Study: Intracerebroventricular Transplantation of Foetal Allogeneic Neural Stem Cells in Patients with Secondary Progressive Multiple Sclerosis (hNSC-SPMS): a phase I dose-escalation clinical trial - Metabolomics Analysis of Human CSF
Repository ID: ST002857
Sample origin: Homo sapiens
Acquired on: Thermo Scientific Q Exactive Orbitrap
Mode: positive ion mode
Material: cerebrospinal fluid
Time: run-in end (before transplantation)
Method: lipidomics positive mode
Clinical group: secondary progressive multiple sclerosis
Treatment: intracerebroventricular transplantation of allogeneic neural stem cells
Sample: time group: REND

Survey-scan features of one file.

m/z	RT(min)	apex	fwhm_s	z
597.0108	4.50	2.0e4	35	-
156.1384	4.50	1.8e4	76	-
271.2267	4.50	1.7e4	14	-
218.1752	4.50	1.6e4	13	-
131.1625	4.50	1.6e4	17	-
263.2693	4.50	1.6e4	26	-
181.1700	4.50	1.6e4	13	-
430.2437	4.50	1.5e4	26	-
247.0507	4.53	2.0e5	74	-
271.0506	4.53	5.3e4	72	-
238.1054	4.53	3.7e4	46	-
468.2651	4.53	2.6e4	76	-
504.2080	4.53	2.5e4	46	-
457.1990	4.53	2.1e4	61	-
230.1751	4.53	1.7e4	26	-
210.1488	4.53	1.6e4	46	-
204.1165	4.55	2.9e4	35	-
232.0718	4.55	1.8e4	29	-
462.1609	4.57	4.7e4	52	-
437.2374	4.57	3.7e4	77	-
450.2487	4.57	2.9e4	76	-
679.0137	4.57	1.8e4	9	-
439.1880	4.57	1.4e4	9	-
462.2935	4.59	3.9e4	90	-
274.2740	4.61	6.6e4	119	-
470.1347	4.61	4.0e4	53	-
193.0065	4.61	3.9e4	33	-
288.0660	4.61	2.0e4	25	-
135.0837	4.61	1.4e4	9	-
141.1386	4.63	1.1e5	93	-
290.0815	4.63	9.3e4	68	-
360.2077	4.63	5.8e4	98	-
694.9872	4.63	2.1e4	33	-
710.9615	4.63	2.0e4	20	-
436.3419	4.63	1.7e4	31	-
300.1674	4.63	1.4e4	7	-
467.2622	4.66	1.2e5	87	-
204.0198	4.66	4.0e4	78	-
720.4098	4.66	3.9e4	79	-
212.0373	4.66	2.9e4	34	-
570.4576	4.66	2.3e4	86	-
526.3165	4.68	2.0e5	87	1
479.3198	4.68	1.7e5	87	1
436.2335	4.68	1.5e5	85	-
252.1673	4.68	4.4e4	83	-
523.0966	4.68	1.5e4	16	-
435.1421	4.70	1.7e5	55	1
225.1962	4.70	5.6e4	113	-
678.3634	4.70	4.8e4	69	-
290.2689	4.70	4.2e4	112	-
154.1420	4.70	3.7e4	141	-
170.1733	4.70	3.2e4	91	-
211.1936	4.70	2.5e4	50	-
415.1520	4.70	2.4e4	93	-
470.0902	4.70	2.1e4	33	-
496.4207	4.70	1.8e4	72	-
451.1194	4.72	8.4e4	44	1
245.1860	4.72	1.6e4	9	-
209.2012	4.74	4.4e4	149	-
278.1276	4.74	4.1e4	42	-
478.1383	4.74	3.9e4	36	-
399.1654	4.74	1.8e4	20	-
218.1066	4.76	2.3e5	7	-
177.0436	4.76	2.3e5	7	-
221.1235	4.76	2.2e5	42	1
235.1219	4.76	2.0e5	5	-
241.0861	4.76	1.9e5	7	-
218.0701	4.76	1.9e5	36	-
175.0644	4.76	1.8e5	5	-
260.1536	4.76	1.7e5	7	-
237.1375	4.76	1.6e5	8	-
217.1114	4.76	1.3e5	5	-
301.0447	4.76	1.3e5	5	-
177.0800	4.76	1.3e5	7	-
342.0714	4.76	1.2e5	5	-
236.0725	4.76	1.2e5	33	-
277.1690	4.76	1.2e5	5	-
158.0490	4.76	1.2e5	7	-
279.1845	4.76	1.1e5	7	-
249.2538	4.76	1.0e5	5	-
146.1540	4.76	1.0e5	55	-
459.1866	4.76	1.0e5	46	1
319.0554	4.76	9.9e4	5	-
216.0910	4.76	9.4e4	7	-
237.1011	4.76	8.1e4	8	-
303.0778	4.76	7.8e4	5	-
255.1033	4.76	7.8e4	31	-
239.1259	4.76	7.6e4	33	-
337.0576	4.76	7.5e4	7	-
235.2382	4.76	7.4e4	5	-
258.1380	4.76	7.3e4	5	-
241.1228	4.76	7.3e4	8	-
475.1644	4.76	7.2e4	7	-
321.0802	4.76	6.7e4	4	-
345.0994	4.76	6.3e4	40	-
247.1140	4.76	6.1e4	5	-
198.0803	4.76	5.6e4	5	-
199.0390	4.76	5.1e4	36	-
256.1843	4.76	5.0e4	12	-
201.1085	4.76	4.4e4	5	-
496.3403	4.76	4.4e4	7	-
323.0771	4.76	4.2e4	4	-
217.0417	4.76	3.8e4	8	-
222.0924	4.76	3.8e4	5	-
238.0696	4.76	3.5e4	35	-
266.1449	4.76	3.5e4	18	-
230.2479	4.76	3.4e4	147	-
282.1225	4.76	3.3e4	9	-
277.1327	4.76	3.2e4	7	-
213.0565	4.76	3.1e4	38	-
179.0766	4.76	3.0e4	7	-
216.9814	4.76	2.9e4	17	-
181.0286	4.79	2.8e5	7	-
178.0501	4.79	2.1e5	7	-
263.1343	4.79	1.8e5	7	-
158.0115	4.79	1.8e5	7	-
159.0329	4.79	1.7e5	7	-
185.0828	4.79	1.7e5	5	-
140.0020	4.79	1.6e5	7	-
165.0511	4.79	1.6e5	5	-
241.0362	4.79	1.6e5	5	-
225.1085	4.79	1.6e5	5	-
161.0145	4.79	1.5e5	7	-
161.0660	4.79	1.5e5	7	-
140.9859	4.79	1.4e5	8	-
155.9955	4.79	1.2e5	7	-
326.0938	4.79	1.1e5	5	-
143.0552	4.79	1.0e5	7	-
261.1550	4.79	1.0e5	7	-
279.1118	4.79	1.0e5	7	-
175.9854	4.79	9.3e4	7	-
160.0169	4.79	9.1e4	7	-
180.0455	4.79	9.0e4	5	-
201.0973	4.79	9.0e4	7	-
260.0809	4.79	8.4e4	7	-
216.0532	4.79	8.3e4	7	-
379.0753	4.79	7.9e4	4	-
158.9726	4.79	7.4e4	7	-
160.0067	4.79	7.2e4	7	-
360.0440	4.79	6.9e4	5	-
237.0639	4.79	6.4e4	5	-
176.9832	4.79	6.3e4	8	-
238.0612	4.79	6.0e4	7	-
179.0479	4.79	5.9e4	7	-
217.0750	4.79	5.6e4	5	-
261.1810	4.79	5.5e4	5	-
221.1600	4.79	5.1e4	4	-
222.0052	4.79	4.6e4	4	-
159.9701	4.79	4.3e4	5	-
202.1290	4.79	4.0e4	5	-
172.9758	4.79	3.0e4	10	-
217.0118	4.79	2.8e4	40	-
284.3313	4.79	2.3e4	5	-
141.9835	4.81	2.7e5	7	-
220.0279	4.81	1.9e5	7	-
197.0222	4.81	1.7e5	7	-
183.0101	4.81	1.7e5	7	-
247.1667	4.81	1.5e5	10	-
140.9958	4.81	1.1e5	7	-
182.0224	4.81	1.1e5	7	-
157.9747	4.81	1.0e5	7	-
175.0014	4.81	1.0e5	5	-
204.9940	4.81	7.4e4	5	-
216.0280	4.81	4.9e4	5	-
239.9779	4.81	4.7e4	5	-
157.9911	4.81	4.6e4	7	-
240.0280	4.81	4.5e4	5	-
177.9809	4.81	4.2e4	5	-
262.8885	4.81	3.9e4	5	-
143.9811	4.81	3.9e4	5	-
257.9329	4.81	3.4e4	5	-
280.9544	4.83	7.4e4	7	-
146.1653	4.83	6.7e4	5	-
154.1204	4.85	6.1e4	10	-
362.9575	4.85	5.0e4	7	-
140.1046	4.85	4.9e4	8	-
673.2166	4.85	1.2e4	7	-
164.9206	4.87	6.8e4	9	-
278.1794	4.89	1.8e4	7	-
765.1785	4.89	1.3e4	5	-
595.1573	4.92	1.8e4	5	-
